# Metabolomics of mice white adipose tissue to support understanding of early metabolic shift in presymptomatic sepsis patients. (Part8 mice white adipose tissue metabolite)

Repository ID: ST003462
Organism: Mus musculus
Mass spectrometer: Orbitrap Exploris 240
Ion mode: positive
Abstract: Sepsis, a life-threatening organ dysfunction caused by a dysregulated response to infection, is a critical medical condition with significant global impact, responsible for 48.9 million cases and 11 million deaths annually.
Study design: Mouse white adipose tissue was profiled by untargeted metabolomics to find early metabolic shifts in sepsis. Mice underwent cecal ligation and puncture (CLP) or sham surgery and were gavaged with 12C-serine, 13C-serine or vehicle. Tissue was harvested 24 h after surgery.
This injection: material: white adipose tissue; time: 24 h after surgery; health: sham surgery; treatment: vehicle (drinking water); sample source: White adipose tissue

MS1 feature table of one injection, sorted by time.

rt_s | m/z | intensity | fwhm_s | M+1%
807 | 313.178 | 5.4e4 | 11 | -
807 | 197.154 | 7.9e4 | 153 | -
807 | 448.350 | 5.7e4 | 8 | -
808 | 313.310 | 8.1e4 | 53 | -
808 | 168.102 | 6.8e4 | 35 | -
808 | 380.337 | 6.7e4 | 17 | -
808 | 158.962 | 6.3e4 | 11 | -
808 | 347.125 | 6.1e4 | 12 | -
808 | 237.221 | 5.7e4 | 5 | -
809 | 452.395 | 1.9e5 | 11 | 36
809 | 470.812 | 7.6e4 | 18 | -
809 | 129.048 | 6.1e4 | 9 | -
809 | 153.127 | 5.6e4 | 12 | -
809 | 471.795 | 6.8e4 | 13 | -
809 | 297.242 | 5.8e4 | 6 | -
809 | 241.180 | 5.4e4 | 4 | -
810 | 568.442 | 1.2e5 | 14 | -
810 | 337.272 | 6.9e4 | 22 | -
810 | 137.133 | 5.9e4 | 4 | -
810 | 135.080 | 5.8e4 | 7 | -
810 | 760.463 | 5.6e4 | 8 | -
811 | 521.829 | 8.7e4 | 32 | -
811 | 185.154 | 5.9e4 | 22 | -
811 | 319.284 | 5.7e4 | 15 | -
811 | 477.301 | 1.0e5 | 26 | -
812 | 87.077 | 2.4e5 | 61 | -
812 | 303.289 | 1.3e5 | 13 | -
812 | 114.055 | 5.6e4 | 7 | -
813 | 427.391 | 2.0e5 | 7 | -
813 | 535.335 | 9.3e4 | 11 | -
813 | 200.165 | 6.1e4 | 15 | -
813 | 431.777 | 6.1e4 | 7 | -
813 | 175.036 | 5.7e4 | 6 | -
813 | 331.889 | 7.2e4 | 24 | -
813 | 180.102 | 6.5e4 | 4 | -
813 | 206.988 | 5.5e4 | 6 | -
813 | 282.204 | 5.5e4 | 8 | -
814 | 213.160 | 8.8e4 | 65 | -
814 | 154.123 | 6.7e4 | 13 | -
814 | 587.868 | 6.5e4 | 9 | -
814 | 543.842 | 6.1e4 | 6 | -
815 | 87.077 | 2.2e5 | 27 | -
815 | 518.813 | 7.1e4 | 31 | -
815 | 225.185 | 6.8e4 | 13 | -
815 | 348.311 | 6.4e4 | 11 | -
815 | 207.159 | 6.4e4 | 8 | -
815 | 230.183 | 6.4e4 | 11 | -
815 | 67.054 | 6.2e4 | 10 | -
815 | 285.206 | 5.8e4 | 3 | -
815 | 694.496 | 8.3e4 | 32 | -
815 | 508.458 | 8.0e4 | 12 | -
815 | 719.702 | 5.5e4 | 13 | -
816 | 579.361 | 7.3e4 | 24 | -
816 | 481.890 | 6.9e4 | 42 | -
816 | 157.085 | 6.5e4 | 13 | -
816 | 88.039 | 6.3e4 | 13 | -
816 | 172.169 | 6.1e4 | 5 | -
816 | 148.097 | 5.8e4 | 5 | -
816 | 397.271 | 5.8e4 | 8 | -
816 | 158.118 | 5.7e4 | 7 | -
816 | 278.246 | 5.6e4 | 9 | -
817 | 524.416 | 1.3e5 | 9 | -
817 | 532.710 | 7.7e4 | 15 | -
817 | 469.296 | 7.3e4 | 28 | -
817 | 326.147 | 7.1e4 | 28 | -
817 | 103.050 | 6.9e4 | 83 | -
817 | 127.112 | 6.3e4 | 33 | -
817 | 315.253 | 5.9e4 | 3 | -
817 | 702.214 | 1.3e5 | 14 | 64
817 | 143.107 | 6.2e4 | 9 | -
817 | 193.159 | 6.1e4 | 11 | -
817 | 152.969 | 5.7e4 | 12 | -
818 | 114.066 | 6.1e4 | 12 | -
818 | 287.269 | 6.1e4 | 24 | -
819 | 215.126 | 7.0e4 | 27 | -
819 | 369.240 | 6.8e4 | 7 | -
819 | 225.110 | 5.8e4 | 7 | -
819 | 87.084 | 2.0e5 | 7 | -
819 | 88.022 | 6.7e4 | 50 | -
819 | 215.164 | 5.7e4 | 12 | -
819 | 439.379 | 5.5e4 | 8 | -
820 | 716.552 | 9.0e4 | 5 | -
820 | 119.086 | 6.1e4 | 16 | -
820 | 104.071 | 5.6e4 | 8 | -
821 | 213.185 | 7.5e4 | 53 | -
821 | 350.326 | 6.9e4 | 36 | -
821 | 135.102 | 6.8e4 | 20 | -
821 | 253.946 | 5.6e4 | 12 | -
821 | 135.117 | 8.4e4 | 41 | -
821 | 480.390 | 8.0e4 | 8 | -
821 | 445.288 | 7.5e4 | 11 | -
821 | 245.051 | 6.1e4 | 9 | -
821 | 388.355 | 6.1e4 | 17 | -
822 | 565.855 | 9.0e4 | 25 | -
822 | 199.126 | 8.8e4 | 107 | -
823 | 366.373 | 2.5e5 | 33 | -
823 | 672.526 | 1.3e5 | 6 | -
823 | 144.066 | 9.7e4 | 151 | -
823 | 206.988 | 8.4e4 | 7 | -
823 | 315.134 | 6.8e4 | 7 | -
823 | 315.253 | 6.4e4 | 5 | -
823 | 656.401 | 6.3e4 | 9 | -
823 | 93.070 | 6.1e4 | 7 | -
823 | 121.954 | 5.6e4 | 14 | -
824 | 270.279 | 7.9e4 | 26 | -
824 | 229.143 | 7.0e4 | 10 | -
825 | 87.085 | 1.6e5 | 7 | -
825 | 701.409 | 6.4e4 | 11 | -
825 | 288.290 | 6.1e4 | 9 | -
825 | 700.260 | 5.6e4 | 7 | -
825 | 183.174 | 7.3e4 | 44 | -
825 | 434.852 | 7.0e4 | 20 | -
825 | 357.300 | 7.0e4 | 7 | -
825 | 218.211 | 6.3e4 | 13 | -
825 | 251.164 | 5.8e4 | 8 | -
826 | 340.394 | 1.3e5 | 22 | -
826 | 185.154 | 7.5e4 | 7 | -
826 | 168.102 | 6.5e4 | 12 | -
826 | 300.290 | 6.4e4 | 15 | -
826 | 423.275 | 5.8e4 | 7 | -
826 | 143.107 | 5.8e4 | 5 | -
827 | 628.499 | 1.7e5 | 7 | -
827 | 477.301 | 8.3e4 | 20 | -
827 | 379.282 | 8.3e4 | 7 | -
827 | 601.374 | 6.4e4 | 8 | -
827 | 142.123 | 5.7e4 | 13 | -
827 | 163.075 | 8.3e4 | 53 | -
827 | 244.227 | 7.3e4 | 16 | -
827 | 331.889 | 7.0e4 | 12 | -
827 | 350.327 | 6.7e4 | 10 | -
827 | 207.174 | 5.9e4 | 9 | -
828 | 543.842 | 7.3e4 | 19 | -
828 | 175.097 | 6.8e4 | 11 | -
828 | 446.802 | 6.7e4 | 45 | -
828 | 304.905 | 5.7e4 | 7 | -
828 | 563.467 | 5.3e4 | 4 | -
829 | 472.781 | 8.6e4 | 42 | -
829 | 367.376 | 6.7e4 | 20 | -
829 | 253.143 | 7.8e4 | 15 | -
829 | 471.795 | 6.9e4 | 13 | -
829 | 237.221 | 5.4e4 | 3 | -
830 | 528.768 | 8.2e4 | 16 | -
830 | 568.442 | 6.3e4 | 3 | -
830 | 628.380 | 5.9e4 | 11 | -
831 | 584.473 | 2.1e5 | 9 | 38
831 | 337.272 | 7.5e4 | 24 | -
831 | 573.358 | 7.2e4 | 52 | -
831 | 269.174 | 6.4e4 | 5 | -
831 | 175.036 | 6.1e4 | 3 | -
831 | 671.235 | 5.8e4 | 5 | -
831 | 347.125 | 7.8e4 | 16 | -
831 | 279.232 | 6.3e4 | 11 | -
831 | 785.589 | 6.3e4 | 15 | -
832 | 804.489 | 6.3e4 | 23 | -
832 | 355.287 | 5.6e4 | 5 | -
833 | 106.086 | 5.9e4 | 4 | -
833 | 365.303 | 6.8e4 | 6 | -
833 | 297.242 | 6.4e4 | 4 | -
833 | 269.211 | 6.3e4 | 13 | -
833 | 511.328 | 6.2e4 | 10 | -
833 | 225.185 | 5.6e4 | 5 | -
834 | 719.703 | 7.9e4 | 16 | -
834 | 98.079 | 7.8e4 | 36 | -
834 | 716.437 | 7.0e4 | 8 | -
834 | 579.361 | 6.7e4 | 5 | -
834 | 193.159 | 6.0e4 | 7 | -
834 | 152.969 | 5.9e4 | 3 | -
834 | 540.447 | 2.6e5 | 7 | 39
834 | 308.295 | 1.1e5 | 6 | -
834 | 455.288 | 6.3e4 | 5 | -
834 | 67.054 | 6.1e4 | 24 | -
834 | 220.935 | 5.4e4 | 8 | -
835 | 609.881 | 6.6e4 | 9 | -
835 | 551.345 | 6.4e4 | 9 | -
836 | 393.297 | 5.6e4 | 9 | -
837 | 246.862 | 8.2e4 | 34 | -
837 | 190.988 | 8.2e4 | 18 | -
837 | 268.227 | 7.3e4 | 4 | -
837 | 153.127 | 6.1e4 | 16 | -
837 | 207.159 | 7.4e4 | 44 | -
837 | 467.301 | 7.1e4 | 6 | -
837 | 570.457 | 6.9e4 | 4 | -
837 | 129.048 | 5.6e4 | 18 | -
838 | 350.326 | 7.5e4 | 15 | -
838 | 587.868 | 7.3e4 | 16 | -
838 | 503.799 | 7.1e4 | 28 | -
838 | 187.133 | 6.2e4 | 16 | -
838 | 73.969 | 6.2e4 | 9 | -
838 | 524.416 | 6.1e4 | 5 | -
838 | 288.290 | 6.1e4 | 9 | -
838 | 309.241 | 5.4e4 | 7 | -
838 | 496.421 | 3.1e5 | 7 | 24
838 | 650.307 | 1.0e5 | 53 | -
838 | 187.096 | 8.1e4 | 36 | -
838 | 365.303 | 7.8e4 | 7 | -
838 | 760.463 | 7.1e4 | 22 | -
838 | 97.101 | 6.6e4 | 11 | -
838 | 114.055 | 5.7e4 | 5 | -
839 | 196.126 | 6.6e4 | 5 | -
839 | 694.496 | 6.5e4 | 27 | -
